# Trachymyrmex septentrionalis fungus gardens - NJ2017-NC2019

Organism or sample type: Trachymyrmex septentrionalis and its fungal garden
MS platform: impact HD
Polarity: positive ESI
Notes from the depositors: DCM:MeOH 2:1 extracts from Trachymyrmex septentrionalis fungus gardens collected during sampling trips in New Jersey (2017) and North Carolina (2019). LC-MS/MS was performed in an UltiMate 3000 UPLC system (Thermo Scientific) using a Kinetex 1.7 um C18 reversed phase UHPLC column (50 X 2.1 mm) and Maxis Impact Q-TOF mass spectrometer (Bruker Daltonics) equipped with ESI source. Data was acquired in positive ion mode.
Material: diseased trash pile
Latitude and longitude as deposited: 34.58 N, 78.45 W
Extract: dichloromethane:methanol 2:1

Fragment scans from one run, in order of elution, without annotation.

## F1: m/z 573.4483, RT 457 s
135.094; 1 / 181.061; 1 / 317.199; 22 / 318.204; 3 / 319.212; 1 / 331.210; 1 / 411.354; 1 / 473.351; 1 / 570.387; 1 / 570.462; 1 / 571.303; 1 / 571.354; 1 / 571.450; 2 / 573.448; 100

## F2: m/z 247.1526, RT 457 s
107.033; 9 / 124.061; 100 / 125.064; 6 / 148.064; 24 / 165.091; 11 / 189.093; 5

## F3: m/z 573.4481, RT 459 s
89.030; 1 / 109.075; 1 / 133.062; 1 / 284.279; 1 / 295.212; 2 / 317.199; 23 / 318.206; 6 / 319.211; 3 / 411.355; 2 / 571.392; 2 / 571.474; 3 / 573.447; 100

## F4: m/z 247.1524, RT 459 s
107.034; 3 / 124.062; 100 / 148.064; 26 / 165.091; 11

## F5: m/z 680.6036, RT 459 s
89.029; 37 / 119.059; 6 / 133.061; 100 / 134.065; 11 / 177.093; 36 / 221.118; 11 / 239.135; 10 / 283.163; 20 / 327.192; 89 / 328.193; 15 / 677.385; 6 / 677.506; 31 / 678.527; 21 / 680.609; 32

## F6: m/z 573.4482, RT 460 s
107.058; 2 / 159.094; 2 / 163.126; 2 / 239.131; 2 / 293.125; 2 / 317.198; 28 / 318.203; 7 / 319.207; 2 / 555.499; 2 / 570.446; 2 / 570.490; 2 / 570.586; 2 / 571.472; 7 / 573.449; 100

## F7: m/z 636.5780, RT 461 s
89.030; 40 / 133.062; 49 / 177.092; 22 / 178.094; 5 / 195.105; 11 / 211.080; 6 / 239.135; 14 / 283.163; 100 / 284.165; 15 / 320.214; 4 / 633.153; 4 / 633.499; 38 / 634.508; 19 / 636.575; 11

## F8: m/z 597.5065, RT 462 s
312.313; 1 / 317.200; 1 / 342.197; 1 / 429.313; 1 / 594.481; 1 / 595.442; 1 / 595.489; 1 / 597.506; 100

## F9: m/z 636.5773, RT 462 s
89.030; 36 / 133.061; 74 / 134.065; 9 / 177.093; 42 / 195.108; 8 / 211.077; 11 / 239.132; 9 / 283.165; 100 / 284.168; 18 / 311.295; 6 / 321.230; 7 / 633.505; 77 / 634.505; 40 / 636.580; 22

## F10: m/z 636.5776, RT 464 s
89.029; 17 / 133.061; 28 / 177.093; 12 / 195.113; 5 / 211.078; 11 / 239.133; 8 / 283.163; 49 / 284.164; 7 / 322.228; 8 / 633.425; 7 / 633.502; 100 / 634.435; 6 / 634.509; 56 / 636.580; 8

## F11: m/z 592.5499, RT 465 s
89.030; 29 / 133.061; 56 / 151.076; 7 / 177.091; 11 / 193.067; 5 / 195.104; 8 / 239.134; 100 / 240.136; 8 / 429.317; 7 / 589.473; 9 / 589.532; 5 / 590.470; 8 / 590.521; 5 / 592.556; 7

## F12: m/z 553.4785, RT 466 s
237.094; 1 / 264.260; 3 / 282.267; 3 / 283.263; 1 / 300.281; 1 / 385.283; 1 / 515.404; 1 / 538.514; 2 / 550.627; 18 / 551.345; 1 / 551.377; 1 / 551.461; 2 / 551.633; 8 / 553.478; 100

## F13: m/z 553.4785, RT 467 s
195.103; 1 / 264.256; 2 / 296.325; 1 / 300.274; 1 / 380.410; 1 / 385.285; 2 / 515.405; 1 / 538.511; 1 / 550.438; 1 / 550.626; 12 / 551.353; 2 / 551.459; 1 / 551.629; 7 / 553.479; 100

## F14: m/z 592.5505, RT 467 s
85.070; 7 / 89.029; 32 / 133.061; 69 / 177.092; 26 / 178.113; 7 / 195.105; 16 / 239.133; 100 / 429.315; 8 / 547.282; 8 / 589.416; 7 / 589.474; 15 / 590.430; 12 / 590.476; 18 / 592.545; 7

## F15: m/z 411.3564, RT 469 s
81.039; 8 / 109.073; 9 / 119.061; 9 / 121.075; 11 / 133.075; 9 / 135.092; 11 / 149.109; 7 / 161.074; 19 / 163.129; 9 / 368.382; 24 / 409.214; 7 / 409.249; 8 / 409.346; 7 / 411.357; 100

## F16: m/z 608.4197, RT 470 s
123.017; 2 / 304.217; 2 / 331.215; 2 / 339.183; 2 / 352.388; 2 / 383.139; 2 / 439.199; 2 / 495.263; 5 / 496.265; 2 / 551.320; 2 / 605.423; 6 / 606.431; 2 / 606.471; 2 / 608.419; 100

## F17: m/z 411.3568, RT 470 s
81.039; 8 / 93.040; 9 / 95.056; 11 / 107.058; 8 / 109.075; 10 / 119.059; 6 / 135.093; 12 / 145.078; 7 / 161.075; 9 / 163.127; 13 / 175.089; 7 / 237.092; 7 / 275.260; 9 / 411.357; 100

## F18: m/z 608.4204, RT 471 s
177.069; 1 / 277.208; 1 / 283.245; 1 / 304.218; 1 / 305.220; 1 / 313.260; 1 / 322.227; 1 / 323.230; 1 / 324.235; 1 / 331.215; 2 / 352.384; 1 / 605.426; 6 / 606.433; 3 / 608.421; 100

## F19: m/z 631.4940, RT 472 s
319.215; 29 / 320.216; 10 / 375.245; 8 / 418.247; 14 / 474.310; 51 / 475.313; 17 / 530.374; 58 / 531.373; 19 / 586.440; 34 / 587.449; 13 / 629.364; 5 / 629.481; 14 / 629.544; 12 / 631.491; 100

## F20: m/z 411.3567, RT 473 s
69.038; 6 / 81.039; 6 / 95.057; 9 / 119.058; 8 / 135.092; 10 / 137.108; 9 / 147.093; 7 / 159.092; 11 / 161.074; 18 / 163.090; 7 / 175.091; 13 / 175.129; 8 / 275.261; 14 / 411.357; 100

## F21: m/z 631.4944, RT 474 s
319.220; 16 / 320.219; 12 / 362.183; 11 / 375.238; 12 / 418.245; 19 / 474.310; 96 / 475.312; 31 / 530.376; 84 / 531.377; 34 / 586.438; 48 / 587.442; 26 / 588.448; 8 / 629.515; 23 / 631.489; 100

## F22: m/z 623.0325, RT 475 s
289.934; 8 / 331.944; 11 / 351.952; 7 / 353.948; 5 / 393.965; 18 / 413.969; 12 / 415.965; 9 / 455.983; 12 / 475.991; 15 / 477.985; 30 / 540.005; 81 / 541.006; 9 / 558.016; 25 / 623.032; 100

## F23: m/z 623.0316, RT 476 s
289.930; 6 / 331.944; 11 / 351.952; 7 / 393.963; 16 / 413.972; 13 / 415.967; 10 / 455.983; 15 / 457.976; 4 / 475.989; 18 / 477.984; 36 / 540.005; 91 / 541.007; 9 / 558.016; 27 / 623.031; 100

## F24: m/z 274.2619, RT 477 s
88.047; 8 / 102.063; 6 / 106.058; 16 / 230.233; 5 / 254.235; 9 / 256.250; 19 / 274.263; 100

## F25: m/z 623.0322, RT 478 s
289.931; 9 / 331.944; 12 / 351.953; 10 / 393.963; 21 / 413.969; 17 / 415.967; 14 / 455.984; 23 / 457.977; 6 / 475.991; 22 / 477.986; 36 / 540.004; 98 / 541.006; 9 / 558.014; 29 / 623.031; 100

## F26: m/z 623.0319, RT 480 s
289.933; 7 / 331.942; 10 / 351.952; 8 / 393.964; 14 / 413.976; 8 / 415.967; 13 / 455.982; 15 / 475.989; 18 / 477.985; 37 / 540.005; 85 / 541.008; 9 / 558.016; 25 / 621.511; 6 / 623.031; 100

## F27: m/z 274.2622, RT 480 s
88.048; 6 / 106.060; 8 / 212.219; 8 / 230.123; 5 / 230.235; 6 / 254.233; 11 / 256.250; 14 / 274.261; 100

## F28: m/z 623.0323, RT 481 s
289.933; 6 / 331.944; 11 / 351.953; 7 / 393.964; 23 / 413.970; 13 / 415.966; 10 / 455.982; 19 / 475.989; 17 / 477.985; 28 / 478.984; 5 / 540.004; 86 / 541.008; 8 / 558.014; 28 / 623.032; 100

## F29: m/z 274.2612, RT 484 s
88.046; 12 / 102.064; 5 / 106.058; 8 / 230.126; 6 / 254.232; 9 / 256.248; 10 / 259.979; 4 / 274.261; 100

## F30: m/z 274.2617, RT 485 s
70.033; 5 / 106.058; 10 / 230.233; 7 / 254.231; 11 / 256.248; 16 / 272.310; 6 / 274.261; 100

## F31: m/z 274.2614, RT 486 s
88.045; 18 / 100.048; 6 / 102.061; 4 / 106.060; 5 / 230.125; 8 / 230.231; 5 / 254.236; 11 / 256.252; 12 / 274.262; 100

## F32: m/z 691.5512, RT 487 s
95.053; 1 / 161.075; 2 / 249.098; 1 / 269.234; 4 / 435.319; 2 / 622.538; 2 / 688.559; 5 / 688.645; 2 / 689.364; 2 / 689.546; 6 / 691.554; 100

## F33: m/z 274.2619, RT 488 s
88.046; 12 / 100.046; 5 / 106.058; 13 / 117.044; 5 / 212.221; 8 / 230.126; 5 / 254.233; 15 / 256.247; 18 / 257.253; 4 / 274.262; 100

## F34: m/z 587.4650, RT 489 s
123.016; 2 / 135.094; 3 / 331.213; 30 / 332.215; 4 / 529.376; 2 / 558.012; 2 / 584.507; 3 / 585.445; 21 / 585.518; 6 / 587.463; 100

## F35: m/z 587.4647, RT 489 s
181.064; 2 / 277.206; 2 / 331.215; 36 / 332.219; 9 / 333.223; 2 / 558.013; 2 / 584.462; 2 / 585.357; 2 / 585.446; 19 / 585.492; 6 / 587.464; 100

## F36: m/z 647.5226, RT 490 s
193.103; 1 / 269.236; 1 / 270.232; 1 / 349.212; 1 / 587.470; 2 / 644.479; 2 / 644.532; 3 / 645.493; 7 / 647.523; 100

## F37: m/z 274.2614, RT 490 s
88.046; 10 / 100.046; 4 / 102.063; 5 / 106.059; 7 / 212.222; 5 / 230.125; 5 / 230.231; 6 / 254.233; 17 / 255.234; 4 / 256.250; 12 / 274.260; 100

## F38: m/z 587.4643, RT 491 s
123.015; 3 / 237.094; 2 / 283.254; 2 / 331.180; 2 / 331.216; 35 / 332.219; 6 / 333.231; 2 / 558.014; 5 / 584.465; 2 / 584.602; 2 / 585.234; 1 / 585.450; 15 / 587.464; 100

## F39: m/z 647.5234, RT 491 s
193.099; 2 / 237.096; 1 / 269.236; 3 / 270.239; 2 / 459.365; 1 / 644.524; 3 / 644.608; 2 / 645.445; 4 / 645.496; 6 / 647.523; 100

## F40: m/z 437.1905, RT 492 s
83.054; 5 / 97.072; 6 / 179.085; 4 / 259.081; 4 / 293.163; 5 / 350.334; 9 / 377.151; 5 / 379.175; 4 / 435.190; 10 / 435.254; 6 / 435.309; 5 / 437.188; 100

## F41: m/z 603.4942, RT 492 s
109.074; 2 / 123.056; 2 / 149.110; 4 / 317.210; 2 / 437.197; 3 / 543.503; 2 / 600.516; 5 / 601.406; 2 / 601.474; 9 / 601.551; 5 / 603.494; 100

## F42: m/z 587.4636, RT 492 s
283.246; 1 / 331.214; 31 / 332.215; 5 / 333.225; 3 / 334.232; 1 / 558.017; 1 / 584.469; 1 / 584.518; 2 / 585.448; 9 / 585.533; 3 / 587.464; 100

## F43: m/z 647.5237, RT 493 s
237.094; 6 / 237.128; 2 / 239.099; 2 / 587.459; 3 / 588.464; 2 / 644.462; 2 / 644.529; 4 / 645.342; 2 / 645.453; 15 / 645.578; 3 / 647.523; 100

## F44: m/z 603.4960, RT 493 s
269.235; 1 / 600.538; 4 / 601.305; 2 / 601.478; 8 / 603.495; 100

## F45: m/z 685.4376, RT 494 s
685.438; 100 / 685.546; 1 / 685.604; 1

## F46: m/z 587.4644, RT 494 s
121.078; 1 / 123.016; 1 / 209.100; 1 / 311.283; 1 / 331.215; 34 / 332.216; 9 / 333.231; 3 / 558.011; 2 / 585.451; 4 / 585.523; 2 / 587.464; 100

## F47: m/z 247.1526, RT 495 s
83.027; 4 / 107.033; 6 / 124.062; 100 / 125.065; 6 / 148.064; 34 / 165.092; 11

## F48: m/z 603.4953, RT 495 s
149.112; 2 / 196.079; 1 / 269.233; 2 / 320.280; 1 / 331.215; 1 / 601.424; 1 / 601.477; 3 / 603.494; 100

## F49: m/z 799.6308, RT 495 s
138.077; 1 / 283.249; 1 / 796.558; 1 / 796.620; 1 / 797.534; 1 / 797.602; 2 / 799.630; 100

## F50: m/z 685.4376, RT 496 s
685.437; 100

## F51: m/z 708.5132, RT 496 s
439.199; 16 / 440.203; 5 / 495.263; 77 / 496.268; 28 / 497.272; 3 / 551.327; 100 / 552.330; 37 / 553.331; 7 / 607.391; 91 / 608.394; 39 / 609.397; 6 / 663.455; 66 / 664.457; 36 / 665.459; 6

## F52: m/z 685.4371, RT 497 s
685.437; 100

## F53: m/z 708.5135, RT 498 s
283.253; 5 / 439.199; 14 / 495.263; 77 / 496.267; 26 / 497.269; 4 / 551.326; 100 / 552.330; 38 / 553.335; 7 / 607.391; 84 / 608.393; 39 / 609.399; 7 / 663.454; 65 / 664.458; 32 / 665.463; 6

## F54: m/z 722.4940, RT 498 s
495.263; 14 / 496.266; 4 / 551.328; 15 / 552.330; 5 / 607.391; 12 / 608.394; 5 / 663.454; 7 / 664.458; 3 / 685.437; 100 / 686.441; 30

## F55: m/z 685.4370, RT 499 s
685.437; 100

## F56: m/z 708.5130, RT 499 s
283.250; 7 / 439.199; 15 / 440.202; 6 / 495.263; 77 / 496.266; 26 / 551.326; 100 / 552.331; 35 / 553.333; 7 / 607.390; 87 / 608.394; 39 / 609.396; 8 / 663.454; 68 / 664.458; 35 / 665.458; 7

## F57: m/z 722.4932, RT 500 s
439.199; 3 / 495.263; 14 / 496.266; 5 / 551.327; 16 / 552.330; 6 / 607.390; 13 / 608.393; 6 / 663.454; 8 / 664.457; 4 / 685.437; 100 / 686.440; 30

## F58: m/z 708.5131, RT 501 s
283.251; 7 / 439.199; 16 / 440.203; 4 / 495.263; 81 / 496.266; 30 / 551.326; 100 / 552.330; 35 / 553.332; 8 / 607.390; 92 / 608.393; 43 / 609.397; 8 / 663.454; 72 / 664.457; 37 / 665.460; 8

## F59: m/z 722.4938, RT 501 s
439.198; 3 / 495.263; 15 / 496.267; 5 / 551.327; 16 / 552.330; 6 / 607.391; 14 / 608.394; 6 / 663.454; 9 / 664.457; 4 / 685.437; 100 / 686.440; 32

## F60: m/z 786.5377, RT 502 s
124.062; 100 / 125.061; 13 / 439.200; 3 / 495.263; 28 / 496.269; 9 / 551.327; 37 / 552.327; 13 / 607.392; 34 / 608.395; 17 / 663.455; 23 / 664.456; 11
